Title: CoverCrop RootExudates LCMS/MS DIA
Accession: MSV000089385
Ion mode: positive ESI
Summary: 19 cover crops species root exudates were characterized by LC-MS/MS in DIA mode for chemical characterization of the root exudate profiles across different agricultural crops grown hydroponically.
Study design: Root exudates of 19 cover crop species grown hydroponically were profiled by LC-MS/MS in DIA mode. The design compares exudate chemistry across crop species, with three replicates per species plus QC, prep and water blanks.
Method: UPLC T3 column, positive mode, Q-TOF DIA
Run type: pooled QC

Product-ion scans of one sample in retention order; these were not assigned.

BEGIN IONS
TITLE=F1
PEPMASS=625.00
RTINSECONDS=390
329.1366 100
493.1684 89
84.9600 60
279.0941 42
201.0466 38
455.2259 37
265.1074 36
149.0241 29
207.0654 26
91.0545 17
END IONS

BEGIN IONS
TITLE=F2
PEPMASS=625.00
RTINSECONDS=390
329.1366 100
493.1684 56
84.9600 54
279.0941 37
201.0466 35
455.2260 30
207.0661 28
265.1062 25
149.0236 22
330.1397 18
END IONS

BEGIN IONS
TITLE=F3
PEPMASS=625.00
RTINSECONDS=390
329.1367 100
84.9600 45
493.1697 34
279.0947 33
201.0471 26
455.2252 24
149.0240 22
265.1079 19
207.0667 17
330.1412 16
END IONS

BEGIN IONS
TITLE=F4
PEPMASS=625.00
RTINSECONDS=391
329.1359 100
84.9598 50
279.0948 30
201.0477 28
493.1676 21
265.1074 20
149.0236 20
91.0543 17
207.0659 17
455.2251 17
END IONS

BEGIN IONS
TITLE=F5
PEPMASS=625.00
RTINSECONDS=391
329.1366 100
84.9602 52
201.0468 30
279.0941 30
91.0546 20
149.0232 19
265.1088 17
207.0666 17
330.1411 15
461.1422 13
END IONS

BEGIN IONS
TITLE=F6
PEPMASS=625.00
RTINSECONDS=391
329.1362 100
84.9602 53
279.0936 38
201.0471 36
91.0545 22
149.0246 21
207.0667 17
330.1402 17
461.1452 15
119.0493 15
END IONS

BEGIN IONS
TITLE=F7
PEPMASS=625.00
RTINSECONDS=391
329.1366 100
84.9603 59
279.0947 40
201.0471 37
91.0541 27
119.0499 24
313.1054 20
149.0240 19
207.0657 19
265.1076 17
END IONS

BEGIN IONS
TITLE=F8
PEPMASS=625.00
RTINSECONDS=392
329.1364 100
84.9599 77
201.0468 45
279.0930 42
119.0495 34
91.0549 33
207.0654 28
313.1055 27
149.0238 26
265.1081 24
END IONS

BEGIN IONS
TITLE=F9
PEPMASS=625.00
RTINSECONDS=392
84.9598 100
329.1361 93
279.0935 66
201.0468 60
91.0548 42
149.0235 42
461.1427 40
207.0662 38
265.1082 37
119.0496 36
END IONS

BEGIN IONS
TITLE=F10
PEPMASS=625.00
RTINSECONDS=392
84.9600 100
279.0939 63
329.1365 60
201.0473 58
461.1438 57
207.0653 52
280.2074 44
149.0231 42
265.1092 42
119.0500 36
END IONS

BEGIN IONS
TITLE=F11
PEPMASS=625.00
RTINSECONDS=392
84.9600 100
279.0935 68
461.1424 67
201.0468 61
149.0231 51
207.0656 51
280.2061 48
265.1087 41
329.1364 34
91.0547 34
END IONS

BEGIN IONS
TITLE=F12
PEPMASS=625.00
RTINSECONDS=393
84.9597 100
461.1422 88
201.0468 69
279.0941 61
149.0233 60
207.0656 60
280.2072 56
265.1072 55
453.1152 34
229.0486 30
END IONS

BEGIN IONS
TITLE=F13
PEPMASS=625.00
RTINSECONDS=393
84.9600 100
461.1422 91
279.0946 65
207.0661 59
201.0470 57
265.1075 53
149.0240 48
280.2063 41
453.1164 26
229.0477 26
END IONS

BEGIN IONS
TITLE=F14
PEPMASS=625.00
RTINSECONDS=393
84.9599 100
461.1416 92
201.0470 63
279.0942 60
265.1076 53
149.0241 52
207.0656 52
280.2066 32
380.2584 30
366.2570 28
END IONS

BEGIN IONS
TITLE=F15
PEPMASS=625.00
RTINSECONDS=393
84.9602 100
461.1430 94
279.0938 70
380.2591 68
201.0469 58
265.1075 52
207.0658 46
149.0237 45
366.2575 38
211.1111 27
END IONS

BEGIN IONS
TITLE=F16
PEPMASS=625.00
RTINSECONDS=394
380.2593 100
84.9599 75
461.1424 61
201.0470 50
279.0943 47
265.1078 35
207.0651 34
149.0244 28
366.2578 23
353.1729 23
END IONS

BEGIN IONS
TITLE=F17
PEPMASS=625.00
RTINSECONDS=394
380.2591 100
84.9602 43
279.0938 28
461.1423 28
201.0469 25
381.2633 22
207.0658 19
265.1084 19
149.0233 16
353.1719 13
END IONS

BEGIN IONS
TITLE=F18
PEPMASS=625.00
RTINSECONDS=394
380.2583 100
84.9599 31
381.2619 26
201.0471 21
279.0937 21
461.1419 21
207.0656 15
353.1735 12
265.1062 11
569.1272 11
END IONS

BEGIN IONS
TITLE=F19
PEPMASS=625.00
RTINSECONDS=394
380.2587 100
84.9602 27
381.2618 27
461.1416 18
279.0932 17
201.0468 15
207.0667 15
149.0237 13
265.1078 11
353.1720 11
END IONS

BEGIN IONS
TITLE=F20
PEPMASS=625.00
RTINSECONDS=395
380.2586 100
84.9599 26
381.2618 25
461.1421 21
279.0936 17
207.0661 17
201.0467 14
149.0237 12
265.1079 12
569.1263 10
END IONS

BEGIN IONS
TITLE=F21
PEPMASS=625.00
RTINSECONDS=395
380.2587 100
84.9599 33
461.1418 31
381.2618 23
279.0936 23
201.0470 22
265.1073 22
207.0656 21
149.0233 17
373.2199 12
END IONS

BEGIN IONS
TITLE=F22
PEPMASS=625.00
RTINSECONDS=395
380.2589 100
461.1424 54
84.9601 50
265.1074 36
207.0656 31
201.0472 28
279.0941 24
149.0241 23
381.2619 22
373.2192 18
END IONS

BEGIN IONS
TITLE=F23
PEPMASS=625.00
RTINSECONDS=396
461.1418 100
380.2587 88
84.9599 74
265.1067 62
207.0657 52
279.0943 48
201.0468 46
149.0232 38
373.2205 37
282.2219 30
END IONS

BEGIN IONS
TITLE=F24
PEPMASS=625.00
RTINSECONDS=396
461.1419 100
84.9600 77
265.1072 63
279.0938 50
201.0472 47
282.2223 46
207.0657 43
380.2590 43
149.0244 40
373.2192 34
END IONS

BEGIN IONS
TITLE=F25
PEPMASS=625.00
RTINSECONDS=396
461.1418 100
84.9598 83
265.1086 66
279.0945 51
282.2226 49
207.0663 48
201.0471 47
149.0235 38
373.2202 37
380.2605 20
END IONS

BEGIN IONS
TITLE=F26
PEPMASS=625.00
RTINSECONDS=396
461.1423 100
84.9599 87
265.1076 65
279.0933 64
201.0469 60
207.0658 50
282.2227 50
149.0240 46
373.2194 41
425.1593 25
END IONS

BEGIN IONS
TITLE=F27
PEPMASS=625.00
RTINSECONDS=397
84.9600 100
461.1418 88
279.0942 70
265.1077 68
201.0468 63
207.0667 49
373.2202 49
149.0243 44
282.2222 41
425.1574 34
END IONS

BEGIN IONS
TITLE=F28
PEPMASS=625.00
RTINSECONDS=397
84.9600 100
201.0466 69
279.0937 68
461.1434 64
265.1084 58
207.0668 44
373.2202 43
149.0233 41
425.1578 37
282.2227 28
END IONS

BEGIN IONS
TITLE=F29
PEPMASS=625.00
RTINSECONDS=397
84.9599 100
279.0942 64
201.0463 56
461.1420 52
373.2196 37
265.1075 36
425.1576 36
149.0238 32
207.0661 30
97.9695 24
END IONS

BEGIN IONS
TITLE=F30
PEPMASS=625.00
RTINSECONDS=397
84.9603 100
279.0939 64
201.0471 56
461.1417 35
373.2203 34
425.1588 34
265.1075 32
207.0657 31
149.0235 29
349.1980 22
END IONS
